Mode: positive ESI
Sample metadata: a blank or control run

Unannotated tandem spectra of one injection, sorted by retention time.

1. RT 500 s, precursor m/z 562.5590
```
80.9513  3
85.1038  5
147.1176  4
181.0826  5
209.1129  5
281.2979  31
282.2791  20
282.2978  14
283.2780  4
293.1778  3
324.3489  8
363.7851  3
515.3365  5
542.9448  4
559.3852  5
560.3929  5
560.5422  4
562.5660  100
```

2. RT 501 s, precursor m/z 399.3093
```
115.9652  9
187.0546  6
196.0640  6
204.1447  9
210.1365  6
210.9540  8
244.2269  12
268.9860  7
290.9027  5
333.8292  6
351.8347  6
353.9602  6
381.3206  7
381.3842  8
382.9716  8
397.1957  6
397.3403  8
399.3098  100
```

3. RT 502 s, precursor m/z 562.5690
```
165.1277  6
173.1581  6
246.0880  5
249.1135  5
251.0324  4
256.9390  5
265.0963  4
281.2975  79
282.2819  28
283.2839  15
299.2290  10
300.2209  5
310.3060  8
397.0586  11
470.4013  7
532.3433  4
560.5150  7
562.5675  100
```

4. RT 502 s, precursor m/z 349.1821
```
125.1318  8
151.0950  10
167.8604  8
177.0472  7
191.0680  10
208.9115  9
282.0960  8
347.0886  7
347.1882  5
349.1853  100
```

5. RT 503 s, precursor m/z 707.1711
```
161.0951  10
268.0043  10
282.2856  11
309.1378  9
361.0559  8
401.8288  9
406.0042  9
429.1138  9
431.0634  8
467.3653  10
566.5657  9
613.3342  9
639.3658  9
645.4112  10
703.6478  12
704.6257  23
705.6143  31
707.1679  100
```

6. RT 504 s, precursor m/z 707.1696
```
173.0793  3
177.0105  3
224.0541  4
301.9669  2
356.0749  5
357.0671  2
360.0488  2
373.1015  5
375.2210  3
423.0015  2
431.0916  3
442.8055  2
447.1337  2
647.4297  3
703.6423  3
704.6064  12
705.6429  3
707.1663  100
```

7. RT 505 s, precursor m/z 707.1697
```
104.1124  3
109.0782  3
175.1309  4
204.9975  3
225.0415  4
227.0364  3
285.0163  3
286.0072  4
287.9960  5
371.1555  3
372.1001  4
373.1028  5
374.0785  4
449.1052  4
669.2143  3
704.6122  4
705.6159  3
707.1668  100
```

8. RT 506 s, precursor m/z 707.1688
```
224.0653  3
225.0405  7
250.2582  3
299.0952  4
357.0652  6
371.1032  8
373.0971  7
393.8427  3
406.0259  4
429.0851  6
431.0911  5
445.1219  3
446.1240  6
447.1094  8
455.4450  3
704.6185  5
704.6590  7
707.1671  100
```

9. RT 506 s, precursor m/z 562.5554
```
98.9868  9
137.9720  9
149.1354  6
227.0814  7
269.2087  8
281.2958  100
282.2841  39
282.3121  13
283.1071  11
283.2827  10
284.2897  6
310.3112  8
311.1401  8
324.3434  13
343.2422  8
396.8768  6
559.5158  6
560.3527  10
```

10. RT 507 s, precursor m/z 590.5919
```
218.0059  26
233.1046  34
247.8370  31
250.8980  30
252.1299  27
281.2936  100
282.2823  78
309.3265  85
310.3029  87
311.3065  39
317.0924  27
393.2011  35
402.2908  28
403.1664  31
482.2510  57
544.2225  28
587.5273  46
588.5714  76
```

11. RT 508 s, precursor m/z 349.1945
```
95.0834  100
151.0981  61
181.0844  55
283.2819  47
289.1071  55
331.1879  68
333.2030  53
347.1694  45
```

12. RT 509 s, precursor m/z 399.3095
```
123.0422  6
184.8909  5
200.9789  6
229.9223  7
250.9348  8
260.1771  6
261.1429  6
303.8041  6
309.3249  7
334.9149  6
351.8283  5
354.1644  6
378.0005  11
380.9627  8
387.2235  8
390.8016  5
397.3275  9
399.3112  100
```
